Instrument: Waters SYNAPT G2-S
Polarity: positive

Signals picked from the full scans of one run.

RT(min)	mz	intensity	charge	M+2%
1.91	105.9629	2.1e2	-	-
1.97	327.2016	1.7e3	-	-
1.97	189.0436	1.4e3	-	-
1.97	169.0186	4.1e2	-	-
1.97	246.8620	2.4e2	-	-
2.03	152.0692	5.8e2	-	-
2.03	159.9574	2.8e2	-	-
2.11	132.0814	1.9e3	-	-
2.11	201.0736	1.4e3	-	-
2.11	219.0535	5.6e2	-	-
2.11	409.1816	4.6e2	-	-
2.11	288.9217	3.3e2	-	-
2.11	296.9038	2.8e2	-	-
2.11	205.0912	2.7e2	-	-
2.11	133.9119	2.3e2	-	-
2.16	432.2781	1.5e3	-	-
2.16	371.2263	1.2e3	-	-
2.16	133.0857	7.6e2	-	-
2.16	177.1110	5.9e2	-	-
2.16	231.1211	5.4e2	-	-
2.16	255.8768	2.9e2	-	-
2.16	230.8887	2.8e2	-	-
2.16	149.9534	2.4e2	-	-
2.16	221.0758	2.2e2	-	-
2.16	269.1370	1.7e2	-	-
2.16	105.9540	1.4e2	-	-
2.24	171.0998	1.4e3	-	-
2.24	333.1874	1.0e3	-	-
2.24	459.2783	1.0e3	-	-
2.24	483.2674	5.8e2	-	-
2.24	263.9037	2.9e2	-	-
2.24	367.8276	2.7e2	-	-
2.24	183.0994	2.2e2	-	-
2.30	377.2170	9.5e2	-	-
2.30	114.0917	7.4e2	-	-
2.30	267.1209	6.4e2	-	-
2.30	195.0618	6.0e2	-	-
2.30	520.3324	5.0e2	-	-
2.30	195.1000	5.0e2	-	-
2.30	253.1038	3.7e2	-	-
2.30	143.9819	3.1e2	-	-
2.30	158.0949	2.3e2	-	-
2.30	308.8687	1.9e2	-	-
2.30	325.1608	1.8e2	-	-
2.30	211.9265	1.7e2	-	-
2.38	569.3122	1.9e3	-	-
2.38	223.0938	1.5e3	-	-
2.38	653.6705	5.6e2	-	-
2.38	653.4961	4.7e2	3	-
2.38	259.1149	4.1e2	-	-
2.38	188.9381	3.8e2	-	-
2.38	251.9023	3.0e2	-	-
2.38	101.9582	2.2e2	-	-
2.44	784.1911	6.0e2	-	-
2.44	237.9369	5.0e2	-	-
2.44	250.9544	4.8e2	-	-
2.44	383.1453	4.6e2	-	-
2.44	199.0947	4.4e2	-	-
2.44	259.1519	4.1e2	-	-
2.44	211.0938	3.3e2	-	-
2.44	317.8556	2.7e2	-	-
2.44	650.9902	2.6e2	-	-
2.44	273.1296	2.3e2	-	-
2.44	331.8816	2.1e2	-	-
2.50	227.0889	1.2e3	-	-
2.50	289.1630	1.1e3	-	-
2.50	251.1258	1.1e3	-	-
2.50	428.1891	4.1e2	-	-
2.50	182.9624	2.8e2	-	-
2.50	780.9926	2.7e2	-	-
2.57	188.0732	1.5e3	-	-
2.57	123.0807	7.9e2	-	-
2.57	138.9896	6.3e2	-	-
2.57	225.0446	5.3e2	-	-
2.57	237.9396	4.4e2	-	-
2.57	258.0190	4.0e2	-	-
2.57	144.9925	3.2e2	-	-
2.57	285.8834	3.1e2	-	-
2.57	286.0136	2.9e2	-	-
2.57	243.8976	2.1e2	-	-
2.57	196.0185	1.9e2	-	-
2.57	140.9855	1.3e2	-	-
2.63	285.1307	1.2e3	-	-
2.63	102.0133	8.0e2	-	-
2.63	251.8984	3.7e2	-	-
2.63	275.8893	3.7e2	-	-
2.63	309.1682	2.4e2	-	-
2.63	213.8922	2.4e2	-	-
2.63	175.0742	2.2e2	-	-
2.63	193.0835	1.8e2	-	-
2.63	248.9067	1.7e2	-	-
2.71	271.1142	4.6e2	-	-
2.71	242.8907	3.5e2	-	-
2.71	174.9385	3.3e2	-	-
2.71	221.1618	2.9e2	-	-
2.71	159.9554	2.3e2	-	-
2.71	141.0716	1.7e2	-	-
2.77	197.9170	5.0e2	-	-
2.77	207.0996	4.3e2	-	-
2.77	310.9376	3.3e2	-	-
2.77	784.3920	3.1e2	-	-
2.77	307.1489	2.3e2	-	-
2.77	251.9110	1.8e2	-	-
2.77	124.9761	1.7e2	-	-
2.77	309.1634	1.3e2	-	-
2.85	269.9095	1.3e3	-	-
2.85	377.2133	9.5e2	-	-
2.85	435.2555	4.4e2	-	-
2.85	216.9341	3.2e2	-	-
2.85	279.8688	2.9e2	-	-
2.85	650.8270	2.8e2	-	-
2.85	277.1413	2.4e2	-	-
2.85	127.9767	2.3e2	-	-
2.85	411.7557	2.2e2	-	-
2.85	158.0038	2.0e2	-	-
2.85	339.8346	1.8e2	-	-
2.85	136.4641	1.4e2	-	-
2.90	247.8927	7.4e2	-	-
2.90	303.1775	7.2e2	-	-
2.90	271.1542	2.9e2	-	-
2.90	210.9425	2.9e2	-	-
2.90	199.9457	2.3e2	-	-
2.90	130.0086	2.3e2	-	-
2.90	210.9341	1.9e2	-	-
2.96	270.9080	8.6e2	-	-
2.96	307.1533	3.5e2	-	-
2.96	108.9619	2.7e2	-	-
2.96	220.9246	1.8e2	-	-
2.96	189.9455	1.6e2	-	-
2.96	279.1561	1.6e2	-	-
2.96	217.8825	1.4e2	-	-
3.04	219.9324	4.3e2	-	-
3.04	243.8850	3.5e2	-	-
3.04	479.2801	2.9e2	-	-
3.04	131.9707	2.9e2	-	-
3.10	201.1126	9.3e2	-	-
3.10	124.9561	5.8e2	-	-
3.10	125.0598	3.1e2	-	-
3.10	218.8686	3.0e2	-	-
3.10	125.9724	2.0e2	-	-
3.18	309.9368	1.4e3	-	-
3.18	179.9908	4.2e2	-	-
3.18	243.9000	3.7e2	-	-
3.18	193.9492	3.6e2	-	-
3.18	219.8978	3.2e2	-	-
3.18	237.9316	2.8e2	-	-
3.18	303.8838	2.3e2	-	-
3.18	239.9572	2.1e2	-	-
3.18	149.0241	2.1e2	-	-
3.23	125.9862	7.8e2	-	-
3.23	347.2035	6.1e2	-	-
3.23	243.1202	6.0e2	-	-
3.23	295.1499	5.3e2	-	-
3.23	215.9799	2.8e2	-	-
3.23	109.9695	2.7e2	-	-
3.23	182.9322	2.2e2	-	-
3.23	235.1333	2.0e2	-	-
3.23	328.8752	1.4e2	-	-
3.31	229.1413	1.7e3	1	-
3.31	286.9210	1.4e3	-	-
3.31	755.3680	8.4e2	-	-
3.31	223.9073	8.2e2	-	-
3.31	209.9461	5.3e2	-	-
3.31	291.8589	5.1e2	-	-
3.31	179.0627	4.7e2	-	-
3.31	223.0961	4.3e2	-	-
3.31	102.9544	4.0e2	-	-
3.31	768.5963	2.8e2	-	-
3.31	402.8054	2.3e2	-	-
3.31	253.9257	2.0e2	-	-
3.31	145.9543	1.9e2	-	-
3.37	135.0440	4.5e2	-	-
3.37	196.0943	3.1e2	-	-
3.37	310.9360	2.3e2	-	-
3.37	221.1152	2.2e2	-	-
3.37	190.9528	2.0e2	-	-
3.37	285.8798	1.9e2	-	-
3.37	114.9607	1.9e2	-	-
3.43	170.0965	1.3e3	-	-
3.43	780.7880	1.0e3	-	-
3.43	309.1678	4.5e2	-	-
3.43	219.9294	4.2e2	-	-
3.43	780.3921	3.9e2	-	-
3.43	225.9130	2.7e2	-	-
3.43	152.9848	2.4e2	-	-
3.43	265.1417	2.1e2	-	-
3.43	227.9386	1.6e2	-	-
3.51	755.6116	6.4e2	-	-
3.51	755.1162	4.4e2	2	-
3.51	177.9016	4.1e2	-	-
3.51	296.9024	4.0e2	-	-
3.51	217.8608	3.7e2	-	-
3.51	136.9316	3.6e2	-	-
3.51	169.9334	3.4e2	-	-
3.51	252.8996	2.8e2	-	-
3.51	146.0598	2.2e2	-	-
3.51	169.9146	2.1e2	-	-
3.56	193.9171	9.1e2	-	-
3.56	213.9230	7.3e2	-	-
3.56	391.2314	6.7e2	-	-
3.56	279.8618	5.1e2	-	-
3.56	130.0650	4.3e2	-	-
3.56	255.8785	3.5e2	-	-
3.56	193.1307	3.4e2	-	-
3.56	385.8468	2.9e2	-	-
3.56	756.3638	2.2e2	-	-
3.56	615.2776	1.7e2	-	-
3.56	131.9313	1.7e2	-	-
3.56	181.0499	1.4e2	-	-
3.56	229.8596	1.4e2	-	-
3.64	117.9351	1.6e3	-	-
3.64	288.9199	4.9e2	-	-
3.64	155.0535	4.4e2	-	-
3.64	220.9349	3.1e2	-	-
3.64	149.9269	3.1e2	-	-
3.64	375.8519	3.0e2	-	-
3.64	145.9301	2.9e2	-	-
3.64	459.2346	2.9e2	-	-
3.64	127.9787	2.8e2	-	-
3.64	128.9713	2.4e2	-	-
3.64	110.9609	2.3e2	-	-
3.64	285.8834	2.2e2	-	-
3.64	115.9793	2.2e2	-	-
3.64	217.8945	1.6e2	-	-
3.64	396.7926	1.2e2	-	-
3.70	191.9317	6.6e2	-	-
3.70	197.9162	5.7e2	-	-
3.70	140.9931	3.9e2	-	-
3.70	218.8661	3.1e2	-	-
3.70	243.1223	2.9e2	-	-
3.70	210.9298	2.8e2	-	-
3.70	140.9615	2.5e2	-	-
3.78	414.2689	6.6e2	-	-
3.78	262.8587	4.5e2	-	-
3.78	173.9305	4.0e2	-	-
3.78	234.8628	3.8e2	-	-
3.78	176.9349	3.3e2	-	-
3.78	242.8881	3.3e2	-	-
3.78	258.8861	2.9e2	-	-
3.78	207.9854	2.7e2	-	-
3.78	156.9624	2.5e2	-	-
3.78	647.6707	1.6e2	-	-
3.78	197.8942	1.5e2	-	-
3.84	206.9490	3.5e2	-	-
3.84	233.1158	2.8e2	-	-
3.84	317.1952	2.6e2	-	-
3.84	122.9654	1.5e2	-	-
3.84	287.9260	1.4e2	-	-
3.84	348.8877	1.4e2	-	-
3.89	227.8840	9.5e2	-	-
3.89	266.9150	6.5e2	-	-
3.89	291.8648	3.2e2	-	-
3.89	317.8531	2.2e2	-	-
3.89	230.8884	1.8e2	-	-
3.89	118.0655	1.1e2	-	-
3.97	257.1363	1.1e3	-	-
3.97	435.2549	3.4e2	-	-
3.97	143.9596	3.1e2	-	-
3.97	113.9399	2.5e2	-	-
3.97	405.2454	2.0e2	-	-
3.97	211.9319	1.8e2	-	-
4.03	135.9925	5.5e2	-	-
4.03	255.0601	3.6e2	-	-
4.03	152.9230	3.3e2	-	-
4.03	261.1298	2.3e2	-	-
4.03	311.8373	2.0e2	-	-
4.11	209.9407	6.9e2	-	-
4.11	188.9382	5.9e2	-	-
4.11	185.9278	3.5e2	-	-
4.11	127.9711	2.2e2	-	-
4.11	131.9684	2.0e2	-	-
4.17	307.8614	6.0e2	-	-
4.17	197.9092	5.3e2	-	-
4.17	241.8847	4.1e2	-	-
4.17	288.9238	4.0e2	-	-
4.17	140.9971	2.8e2	-	-
4.17	223.1296	2.7e2	-	-
4.17	250.9516	2.6e2	-	-
4.17	104.0081	2.1e2	-	-
4.17	261.1081	1.5e2	-	-
4.24	251.9005	3.9e2	-	-
4.24	130.0079	3.1e2	-	-
4.24	241.0651	2.8e2	-	-
4.24	168.9252	2.6e2	-	-
4.24	144.9840	2.6e2	-	-
4.24	153.9187	1.9e2	-	-
4.30	551.1784	1.6e3	-	-
4.30	182.0586	5.3e2	-	-
4.30	361.2205	3.4e2	-	-
4.30	196.8869	3.2e2	-	-
4.30	479.2825	2.8e2	-	-
4.30	329.8443	2.5e2	-	-
4.30	237.1093	2.4e2	-	-
4.30	221.1623	2.1e2	-	-
4.30	441.2963	1.5e2	-	-
4.36	215.1270	1.4e3	-	-
4.36	131.9506	6.6e2	-	-
4.36	277.1031	4.6e2	-	-
4.36	286.0479	3.9e2	-	-
4.36	192.9288	3.6e2	-	-
4.44	209.0483	1.9e3	-	-
4.44	313.1621	1.8e3	-	-
4.44	242.0236	1.8e3	-	-
4.44	326.9852	6.7e2	-	-
4.44	141.9711	6.5e2	-	-
4.44	311.1465	5.8e2	-	-
4.44	245.0692	3.1e2	-	-
4.44	477.1429	2.5e2	-	-
4.44	110.9759	2.0e2	-	-
4.44	449.2715	1.9e2	-	-
4.44	335.8617	1.5e2	-	-
4.50	414.2637	4.6e2	-	-
4.50	133.9121	4.4e2	-	-
4.50	310.9339	2.4e2	-	-
4.50	273.1702	2.2e2	-	-
4.50	136.4648	1.2e2	-	-
4.58	271.0850	7.1e2	-	-
4.58	220.1123	4.5e2	-	-
4.58	263.9038	4.3e2	-	-
4.58	291.8612	3.9e2	-	-
4.58	216.9328	3.9e2	-	-
4.58	385.8386	3.8e2	-	-
4.58	185.0126	3.2e2	-	-
4.58	139.9616	2.2e2	-	-
4.58	211.9267	2.0e2	-	-
4.58	265.1421	1.6e2	-	-
4.63	247.1441	1.1e3	-	-
4.63	116.9752	4.0e2	-	-
4.63	130.0652	2.5e2	-	-
4.63	101.9596	2.3e2	-	-
4.63	158.0025	2.0e2	-	-
4.71	269.9112	1.5e3	-	-
4.71	247.8879	3.6e2	-	-
4.71	177.1280	3.3e2	-	-
4.71	225.9100	2.7e2	-	-
4.71	252.8961	2.7e2	-	-
4.71	755.1195	2.4e2	-	-
4.71	126.9603	2.3e2	-	-
4.71	335.1801	2.1e2	-	-
4.71	193.9400	1.7e2	-	-
4.77	191.9319	8.7e2	-	-
4.77	133.0643	3.2e2	-	-
4.77	458.9042	2.8e2	-	-
4.77	399.7955	1.2e2	-	-
4.83	161.0965	5.5e2	-	-
4.83	138.9637	5.0e2	-	-
4.83	201.8882	5.0e2	-	-
4.83	159.9566	4.2e2	-	-
4.83	193.1335	3.3e2	-	-
4.83	149.9541	2.9e2	-	-
4.83	445.8062	2.3e2	-	-
4.83	219.9269	2.2e2	-	-
4.83	311.9327	1.6e2	-	-
4.83	145.9538	1.3e2	-	-
4.90	126.9718	1.9e3	-	-
4.90	156.0423	6.1e2	-	-
4.90	213.1092	3.1e2	-	-
4.90	174.1273	2.5e2	-	-
4.90	178.1218	1.8e2	-	-
4.90	112.9769	1.7e2	-	-
4.96	181.9330	1.7e3	-	-
4.96	101.9402	6.7e2	-	-
4.96	209.9431	5.9e2	-	-
4.96	270.9133	3.0e2	-	-
4.96	255.8795	2.7e2	-	-
4.96	125.9736	2.2e2	-	-
4.96	219.8972	2.1e2	-	-
4.96	156.9672	1.7e2	-	-
4.96	152.9801	1.6e2	-	-
4.96	317.8572	1.1e2	-	-
5.04	246.8944	6.1e2	-	-
5.04	262.8567	5.2e2	-	-
5.04	269.9180	5.0e2	-	-
5.04	169.9331	4.0e2	-	-
5.04	288.8622	2.7e2	-	-
5.04	308.8666	2.6e2	-	-
5.04	226.9529	2.3e2	-	-
5.04	375.8512	2.1e2	-	-
5.04	318.8541	1.9e2	-	-
5.10	158.9617	1.7e3	-	-
5.10	149.9069	8.6e2	-	-
5.10	365.1079	4.2e2	-	-
5.10	405.2470	4.2e2	-	-
5.10	234.9430	2.9e2	-	-
5.10	165.9219	2.8e2	-	-
5.10	296.9047	2.8e2	-	-
5.10	299.1472	2.4e2	-	-
5.10	303.8842	1.9e2	-	-
5.10	265.9045	1.8e2	-	-
5.10	370.8361	1.2e2	-	-
5.18	242.8910	4.0e2	-	-
5.18	220.9343	3.9e2	-	-
5.18	248.9051	3.0e2	-	-
5.18	230.8910	2.6e2	-	-
5.18	218.8666	2.5e2	-	-
5.18	291.8553	2.1e2	-	-
5.18	225.1130	2.1e2	-	-
5.18	124.9763	2.0e2	-	-
5.18	189.9446	1.5e2	-	-
5.23	122.5016	2.0e3	-	-
